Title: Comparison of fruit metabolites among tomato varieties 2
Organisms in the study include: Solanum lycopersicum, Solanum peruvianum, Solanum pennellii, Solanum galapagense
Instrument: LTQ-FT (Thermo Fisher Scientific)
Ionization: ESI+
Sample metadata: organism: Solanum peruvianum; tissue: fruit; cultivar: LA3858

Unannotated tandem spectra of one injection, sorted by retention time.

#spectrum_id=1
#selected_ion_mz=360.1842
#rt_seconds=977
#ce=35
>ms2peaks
• 185.1181   6
• 221.1299   5
• 306.1159   14
• 324.1368   16
• 342.1293   100

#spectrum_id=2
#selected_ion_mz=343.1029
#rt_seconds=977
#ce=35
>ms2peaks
• 163.1328   6
• 181.0603   7
• 319.6797   4
• 325.0988   13
• 334.0483   100
• 334.7434   7

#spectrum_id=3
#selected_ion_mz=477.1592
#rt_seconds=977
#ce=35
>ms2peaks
• 178.0944   7
• 245.0363   3
• 309.2524   6
• 314.3313   51
• 315.1459   100
• 315.8658   3
• 328.1279   3
• 345.3858   10
• 346.2619   9
• 348.1182   11
• 356.3315   3
• 370.9545   4
• 378.1880   7
• 413.9510   3
• 431.1732   6
• 433.5026   6
• 441.0741   7
• 459.0748   28
• 460.2627   4
• 465.0296   7
• 467.9730   8
• 471.2393   5

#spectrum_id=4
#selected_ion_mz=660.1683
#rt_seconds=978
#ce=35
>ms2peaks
• 264.0250   38
• 288.0137   5
• 306.1557   7
• 322.1803   4
• 339.0851   4
• 393.0959   6
• 428.0723   6
• 468.1294   4
• 531.1043   100
• 585.2803   31
• 642.0636   22

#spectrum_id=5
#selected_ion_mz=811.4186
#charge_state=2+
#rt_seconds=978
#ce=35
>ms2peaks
• 666.2289   10
• 679.7767   7
• 680.4533   46
• 722.9882   15
• 728.0868   4
• 736.3413   13
• 737.0107   100
• 737.8985   3
• 788.3183   15
• 789.0045   7
• 793.7085   7
• 801.9394   3
• 995.3327   3
• 1066.4426   7
• 1164.6550   10
• 1165.5483   15
• 1166.5181   5
• 1222.4626   8
• 1223.5212   3

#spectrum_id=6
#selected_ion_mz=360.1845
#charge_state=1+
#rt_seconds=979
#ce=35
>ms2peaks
• 185.1528   5
• 203.2525   4
• 221.0626   5
• 306.1599   14
• 324.1301   18
• 342.1436   100

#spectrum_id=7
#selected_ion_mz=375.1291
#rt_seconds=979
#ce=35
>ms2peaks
• 138.1765   13
• 189.0805   24
• 210.0876   25
• 211.0731   18
• 213.2188   72
• 223.0897   7
• 238.2188   6
• 239.2848   27
• 242.2398   12
• 251.1035   9
• 268.7808   7
• 286.2026   8
• 304.7310   8
• 306.2081   7
• 308.1145   100
• 310.1379   20
• 314.9461   23
• 328.2104   13
• 329.2871   16
• 330.2173   7
• 332.3321   17
• 339.1836   17
• 341.2098   6
• 347.1053   40
• 355.9821   16
• 357.1830   73
• 358.3277   15
• 365.2363   6

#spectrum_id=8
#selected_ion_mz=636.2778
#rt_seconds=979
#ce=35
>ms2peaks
• 283.1728   7
• 499.1575   4
• 618.2575   100

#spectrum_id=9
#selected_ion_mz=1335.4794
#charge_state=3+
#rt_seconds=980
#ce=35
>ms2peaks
• 821.9923   33
• 826.2615   24
• 1134.5952   29
• 1158.4663   23
• 1203.9858   31
• 1209.9324   47
• 1213.6626   100
• 1233.6448   59
• 1237.1523   24
• 1259.5260   37
• 1275.3092   17
• 1296.3933   52
• 1305.5520   20
• 1306.5015   31
• 1309.9896   56
• 1320.5266   26
• 1441.9479   35
• 1482.0658   71
• 1511.3529   17
• 1531.4203   23
• 1533.9686   19
• 1539.1530   28
• 1541.8896   46
• 1676.8920   59
• 1719.8688   20
• 1824.4597   41
• 1901.5193   22
• 1921.2809   26

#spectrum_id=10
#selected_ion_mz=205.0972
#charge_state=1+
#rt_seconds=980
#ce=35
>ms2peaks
• 188.0634   100

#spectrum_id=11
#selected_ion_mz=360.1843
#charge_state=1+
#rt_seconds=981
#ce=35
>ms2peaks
• 203.2309   4
• 221.1750   4
• 306.1140   14
• 324.1078   15
• 342.0981   100

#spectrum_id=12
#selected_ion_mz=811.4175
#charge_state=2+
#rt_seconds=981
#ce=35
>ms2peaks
• 666.2423   11
• 666.9776   5
• 680.2567   42
• 680.9698   14
• 722.8051   12
• 723.4484   5
• 728.1075   5
• 736.9349   100
• 737.9156   6
• 788.6533   26
• 793.5776   8
• 801.8917   3
• 1065.4884   6
• 1066.4570   5
• 1164.4869   7
• 1165.5094   16
• 1166.5142   5
• 1222.5332   7

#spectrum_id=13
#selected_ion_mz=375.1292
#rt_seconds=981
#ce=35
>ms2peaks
• 137.0587   31
• 138.0996   5
• 164.2041   17
• 189.1323   23
• 191.0084   8
• 191.9757   7
• 195.0150   8
• 202.9647   5
• 210.1903   8
• 211.0298   18
• 213.1349   46
• 220.2799   6
• 222.0674   9
• 223.1868   4
• 238.0750   19
• 239.2780   6
• 251.3132   5
• 254.2347   8
• 282.2435   5
• 300.2834   5
• 308.0113   52
• 311.3826   10
• 327.9268   12
• 329.1838   15
• 344.9820   5
• 347.2711   10
• 357.0599   100
• 358.2423   14

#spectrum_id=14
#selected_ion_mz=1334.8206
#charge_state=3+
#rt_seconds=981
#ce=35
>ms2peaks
• 1174.0780   27
• 1187.9828   29
• 1228.7285   36
• 1242.2924   26
• 1243.6062   68
• 1251.8666   29
• 1263.5696   27
• 1268.4036   37
• 1270.8270   31
• 1272.8633   28
• 1281.0250   25
• 1283.7534   22
• 1284.9052   25
• 1285.7031   75
• 1286.6470   30
• 1291.7961   81
• 1292.7737   36
• 1295.6992   24
• 1302.4496   33
• 1303.5110   46
• 1312.1428   100
• 1314.5952   48
• 1315.3113   39
• 1317.3865   49
• 1318.2399   52
• 1540.0798   25
• 1634.5367   35
• 1806.2699   25

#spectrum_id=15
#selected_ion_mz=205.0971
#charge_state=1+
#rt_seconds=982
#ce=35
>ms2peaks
• 188.1142   100

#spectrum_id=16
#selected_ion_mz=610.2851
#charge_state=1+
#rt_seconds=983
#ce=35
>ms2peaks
• 195.1129   13
• 196.0677   6
• 224.2190   5
• 236.1867   8
• 237.2727   4
• 365.2666   8
• 366.3478   13
• 368.3157   6
• 369.2945   10
• 397.2447   46
• 398.2314   88
• 436.1424   6
• 437.1351   11
• 448.1739   38
• 449.2208   100
• 577.6469   5
• 578.2965   30
• 591.7462   4
• 592.4583   8
• 593.4061   4

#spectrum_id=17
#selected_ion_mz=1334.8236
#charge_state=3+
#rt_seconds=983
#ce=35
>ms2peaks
• 454.1985   22
• 541.7061   20
• 758.4376   25
• 972.3850   30
• 1033.2999   21
• 1099.6646   54
• 1162.9875   42
• 1186.9336   62
• 1231.0802   28
• 1236.0714   39
• 1243.9883   64
• 1250.9537   24
• 1252.4513   100
• 1290.0449   44
• 1313.4355   41
• 1315.0488   19
• 1412.9635   38
• 1500.1251   29
• 1531.4740   24
• 1535.5537   34
• 1550.5050   41
• 1611.5914   42
• 1625.4489   44
• 1688.5737   29
• 1759.6898   56
• 1793.0012   19
• 1802.9539   46
• 1815.3505   58

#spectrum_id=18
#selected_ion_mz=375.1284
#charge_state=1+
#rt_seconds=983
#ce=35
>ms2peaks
• 164.1372   4
• 175.1001   5
• 189.1537   4
• 210.0897   31
• 211.1008   13
• 213.1059   13
• 223.1538   7
• 232.1796   7
• 238.2404   7
• 239.1543   16
• 251.0273   5
• 287.2657   6
• 299.0829   4
• 300.2480   8
• 308.1075   48
• 310.2056   7
• 311.2464   4
• 312.3149   7
• 317.2897   9
• 318.3068   5
• 329.2970   6
• 330.4053   14
• 339.2268   5
• 346.2121   4
• 347.3061   4
• 357.1531   100
• 358.2145   18
• 360.2011   8

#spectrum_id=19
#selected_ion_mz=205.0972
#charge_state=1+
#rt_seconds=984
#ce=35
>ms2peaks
• 188.0903   100

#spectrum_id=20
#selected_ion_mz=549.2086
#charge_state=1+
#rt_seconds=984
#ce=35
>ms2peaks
• 188.0625   49
• 205.0955   100

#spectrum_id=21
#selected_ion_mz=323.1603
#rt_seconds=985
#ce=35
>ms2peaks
• 145.0836   4
• 147.1409   4
• 177.1143   100
• 259.9680   16
• 277.0717   4
• 305.1461   9

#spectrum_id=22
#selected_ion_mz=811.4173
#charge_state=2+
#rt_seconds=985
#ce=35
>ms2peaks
• 666.2175   12
• 666.9557   4
• 680.3065   40
• 681.0284   9
• 722.9537   12
• 728.1256   5
• 736.9210   100
• 737.8760   5
• 788.3030   10
• 788.9443   5
• 793.6280   7
• 995.3748   3
• 1065.6367   4
• 1066.5145   7
• 1164.5664   6
• 1165.5472   13
• 1166.5325   5
• 1221.7400   4
• 1222.5927   5
• 1223.4932   4

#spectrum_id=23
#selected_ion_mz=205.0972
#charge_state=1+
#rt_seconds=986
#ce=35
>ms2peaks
• 188.1121   100

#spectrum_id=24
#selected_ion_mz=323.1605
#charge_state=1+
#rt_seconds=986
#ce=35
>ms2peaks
• 145.0323   4
• 177.0958   100
• 259.9690   17
• 305.1323   11

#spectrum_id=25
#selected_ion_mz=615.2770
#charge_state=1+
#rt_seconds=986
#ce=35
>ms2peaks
• 188.1456   50
• 205.0915   100

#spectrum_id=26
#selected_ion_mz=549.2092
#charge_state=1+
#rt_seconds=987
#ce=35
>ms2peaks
• 188.0662   53
• 205.1621   100

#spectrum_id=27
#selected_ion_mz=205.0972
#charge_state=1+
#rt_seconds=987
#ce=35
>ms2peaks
• 188.0806   100

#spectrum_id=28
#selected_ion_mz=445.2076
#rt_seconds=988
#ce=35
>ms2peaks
• 144.0295   17
• 177.1577   11
• 182.1017   13
• 244.2310   22
• 244.8865   22
• 283.3301   20
• 285.0898   12
• 307.1952   65
• 330.3833   29
• 336.1897   16
• 354.0414   16
• 356.2816   20
• 363.9038   42
• 376.0452   11
• 381.4215   10
• 387.3441   18
• 395.8981   11
• 399.4289   12
• 408.8639   12
• 412.4677   15
• 413.8741   59
• 416.1325   22
• 422.1556   24
• 424.2204   15
• 427.0685   100
• 428.1740   24
• 435.7422   33
• 436.3702   24

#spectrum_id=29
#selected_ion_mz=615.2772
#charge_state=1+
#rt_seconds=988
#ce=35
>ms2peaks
• 188.1007   52
• 205.0615   100
• 449.3027   4
• 597.2509   4

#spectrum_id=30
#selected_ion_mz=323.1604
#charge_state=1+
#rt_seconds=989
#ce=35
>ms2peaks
• 145.0647   4
• 147.1781   4
• 177.0877   100
• 260.0140   14
• 277.0648   3
• 305.1039   11

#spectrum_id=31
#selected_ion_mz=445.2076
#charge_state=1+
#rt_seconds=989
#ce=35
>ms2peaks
• 147.0668   15
• 183.2006   9
• 228.0971   18
• 270.1537   21
• 288.3073   31
• 289.1091   28
• 301.1678   13
• 302.0361   16
• 306.1129   48
• 307.1194   94
• 308.1386   14
• 324.2180   10
• 330.2513   21
• 333.0714   21
• 333.9732   13
• 336.0720   15
• 355.2290   13
• 357.1700   9
• 358.3578   9
• 365.2649   9
• 395.3512   46
• 399.8734   16
• 409.1929   37
• 422.9501   16
• 426.6809   56
• 427.3440   100
• 435.8643   88
• 437.4827   19

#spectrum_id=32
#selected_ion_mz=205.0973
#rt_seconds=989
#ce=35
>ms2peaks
• 188.0722   100

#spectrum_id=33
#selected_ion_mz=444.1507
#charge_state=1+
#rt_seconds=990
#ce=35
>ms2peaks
• 144.1212   31
• 270.1199   17
• 288.1008   100
• 306.0692   100
• 426.0892   13
• 434.9444   3

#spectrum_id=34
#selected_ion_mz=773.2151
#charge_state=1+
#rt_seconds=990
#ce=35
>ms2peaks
• 303.2296   52
• 430.9742   5
• 436.9832   3
• 447.0889   4
• 449.0218   19
• 465.0183   100
• 514.2632   4
• 610.7953   38
• 626.3537   9
• 626.9717   63
• 697.8232   4
• 699.8610   10
• 755.1960   9

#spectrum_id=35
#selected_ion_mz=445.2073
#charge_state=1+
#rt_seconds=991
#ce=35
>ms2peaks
• 170.0623   17
• 201.2216   17
• 227.0852   14
• 229.2046   18
• 244.0859   14
• 270.1801   18
• 288.3530   45
• 289.1339   71
• 299.1336   21
• 306.0310   79
• 307.1771   100
• 316.1549   14
• 323.1790   14
• 324.2981   15
• 352.1242   14
• 364.2761   21
• 369.9180   33
• 375.7779   26
• 381.3147   31
• 395.7727   17
• 399.2017   27
• 401.2462   15
• 402.0345   33
• 409.1848   19
• 413.0172   24
• 427.1718   86
• 428.4489   16
• 435.9178   52

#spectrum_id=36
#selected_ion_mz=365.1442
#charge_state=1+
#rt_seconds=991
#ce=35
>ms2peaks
• 117.0975   18
• 141.1072   7
• 159.1685   8
• 169.0893   4
• 171.1830   12
• 187.0522   12
• 189.1803   66
• 197.1242   5
• 203.0763   3
• 215.1216   60
• 231.2014   24
• 233.0676   100
• 251.0241   19
• 273.1759   6
• 311.1398   8
• 329.1555   10

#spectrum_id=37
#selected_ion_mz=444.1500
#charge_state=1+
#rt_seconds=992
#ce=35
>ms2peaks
• 144.0829   22
• 270.2176   17
• 288.0009   85
• 306.1524   100
• 328.7414   3
• 426.0699   13
• 426.9034   3

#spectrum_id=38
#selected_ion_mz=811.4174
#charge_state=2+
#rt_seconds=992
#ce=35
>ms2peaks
• 666.1730   9
• 666.9037   4
• 680.2040   37
• 680.9044   17
• 722.8973   12
• 728.1736   6
• 736.9318   100
• 788.4924   13
• 793.2902   5
• 794.0978   9
• 995.5181   3
• 1065.5293   3
• 1066.5114   6
• 1164.6091   8
• 1165.5355   13
• 1166.5015   3
• 1221.6238   3
• 1222.5417   7

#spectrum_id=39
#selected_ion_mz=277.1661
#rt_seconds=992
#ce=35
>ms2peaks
• 114.1325   17
• 147.0583   4
• 217.1526   17
• 218.2043   6
• 235.1880   4
• 260.1309   100

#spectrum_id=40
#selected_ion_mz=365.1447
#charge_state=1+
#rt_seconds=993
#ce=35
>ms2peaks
• 117.0638   11
• 141.1374   7
• 159.1071   10
• 171.1327   13
• 187.0891   8
• 189.0995   62
• 197.0684   4
• 202.9478   6
• 214.9969   62
• 231.1173   26
• 232.9985   100
• 251.1006   16
• 273.1626   5
• 311.0537   9
• 329.0013   9
• 346.3170   4
• 347.2354   5

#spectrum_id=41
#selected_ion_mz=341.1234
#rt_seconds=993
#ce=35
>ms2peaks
• 122.8775   7
• 147.0201   17
• 163.0810   6
• 179.1907   100
• 244.0509   14
• 250.9155   6
• 272.0362   5
• 278.1201   9
• 280.1162   10
• 281.2968   8
• 293.1430   10
• 295.1194   10
• 297.2119   7
• 298.0877   22
• 305.3127   10
• 306.3232   5
• 309.3456   6
• 310.1781   10
• 311.1077   6
• 312.6632   16
• 313.2789   27
• 314.1637   7
• 316.8868   5
• 321.0319   7
• 323.1348   100
• 325.1694   11
• 331.6768   31
• 332.3711   39

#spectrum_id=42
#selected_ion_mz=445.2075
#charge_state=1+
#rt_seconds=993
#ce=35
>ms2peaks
• 162.0252   7
• 200.9781   9
• 234.9252   8
• 247.1076   8
• 283.2173   11
• 288.0419   39
• 289.0204   16
• 298.1954   8
• 301.1078   9
• 306.1956   31
• 307.2142   18
• 316.1493   65
• 330.7865   14
• 370.2284   23
• 384.0689   17
• 396.2566   7
• 398.9610   19
• 402.0601   20
• 407.3807   13
• 409.2950   9
• 413.3853   22
• 414.1667   13
• 417.4910   12
• 422.3030   18
• 425.0313   7
• 427.1277   100
• 428.1166   9
• 435.6879   11

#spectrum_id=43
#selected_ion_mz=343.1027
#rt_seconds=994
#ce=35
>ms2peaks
• 163.1244   46
• 165.1121   6
• 181.1859   10
• 325.1692   100
• 334.1116   9

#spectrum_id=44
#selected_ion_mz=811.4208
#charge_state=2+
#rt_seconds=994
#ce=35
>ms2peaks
• 666.2681   13
• 666.9539   5
• 680.2457   53
• 680.9669   16
• 722.8485   13
• 723.5370   8
• 727.8307   4
• 728.4445   3
• 736.7829   100
• 737.4977   37
• 788.4747   21
• 793.5815   8
• 802.4229   4
• 994.3873   3
• 1066.4927   8
• 1164.5118   8
• 1165.5315   20
• 1166.5817   5
• 1221.7156   5
• 1222.5425   7
• 1223.5103   4

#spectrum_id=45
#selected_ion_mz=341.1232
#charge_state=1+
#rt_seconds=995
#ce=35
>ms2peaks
• 147.1312   18
• 163.1766   4
• 179.1836   100
• 191.1494   6
• 224.7585   4
• 251.0412   7
• 253.0769   5
• 277.0927   5
• 285.1342   5
• 293.0713   4
• 295.0458   6
• 305.0964   7
• 313.0459   8
• 323.0670   59
• 324.9727   4
• 326.3127   7
• 331.8144   29

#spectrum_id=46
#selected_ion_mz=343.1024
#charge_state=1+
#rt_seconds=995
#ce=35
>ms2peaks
• 163.0682   41
• 165.1865   5
• 181.1170   9
• 273.8024   5
• 275.1461   4
• 296.9438   4
• 298.1003   5
• 307.1237   5
• 312.7764   3
• 324.3958   7
• 325.0177   100
• 334.0238   30
• 335.0020   4

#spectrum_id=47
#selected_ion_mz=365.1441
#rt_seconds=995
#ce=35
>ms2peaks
• 117.1336   11
• 141.0989   7
• 159.0292   11
• 169.1356   5
• 171.1211   15
• 185.0918   3
• 186.9929   10
• 189.1496   75
• 197.0070   5
• 202.8889   7
• 215.0348   66
• 231.2065   30
• 233.0381   100
• 250.9124   20
• 272.9761   5
• 311.1020   8
• 328.9925   15
• 346.2792   3
• 347.1595   9

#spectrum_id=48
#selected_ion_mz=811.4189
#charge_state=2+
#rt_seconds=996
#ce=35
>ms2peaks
• 666.2507   12
• 667.0210   5
• 679.7957   6
• 680.5320   46
• 722.5144   4
• 723.1209   11
• 728.4036   4
• 736.9255   100
• 737.9050   4
• 788.3751   17
• 789.0455   6
• 793.1252   4
• 793.9007   8
• 801.9103   3
• 995.4546   3
• 1066.4148   6
• 1164.5027   7
• 1165.5128   14
• 1166.5585   4
• 1221.4752   4
• 1222.5060   8

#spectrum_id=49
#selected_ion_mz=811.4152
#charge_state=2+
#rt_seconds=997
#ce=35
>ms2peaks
• 666.2053   13
• 666.9934   5
• 680.2191   53
• 680.9881   14
• 722.7993   12
• 728.0700   6
• 736.7427   100
• 737.4635   31
• 788.2781   15
• 789.1026   9
• 793.6891   9
• 794.5176   3
• 802.0541   3
• 995.4103   3
• 1065.4919   5
• 1066.5254   9
• 1164.5276   9
• 1165.5520   18
• 1166.5251   6
• 1221.6746   3
• 1222.5819   8

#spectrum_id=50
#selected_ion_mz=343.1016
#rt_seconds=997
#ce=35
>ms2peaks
• 133.0937   4
• 163.1161   26
• 272.0746   4
• 274.3106   5
• 275.1100   6
• 297.0207   7
• 298.1973   5
• 315.6873   4
• 325.0463   100
• 328.1412   3
• 334.2125   71

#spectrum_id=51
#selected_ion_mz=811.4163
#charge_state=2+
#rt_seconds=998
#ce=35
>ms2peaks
• 666.2565   14
• 666.8892   3
• 680.3996   49
• 681.3939   4
• 722.8052   14
• 736.9209   100
• 737.9410   5
• 788.5516   20
• 793.7739   8
• 995.4951   3
• 1066.4764   7
• 1164.5808   7
• 1165.5059   15
• 1166.5613   4
• 1221.7048   4
• 1222.4978   7
• 1223.5210   3
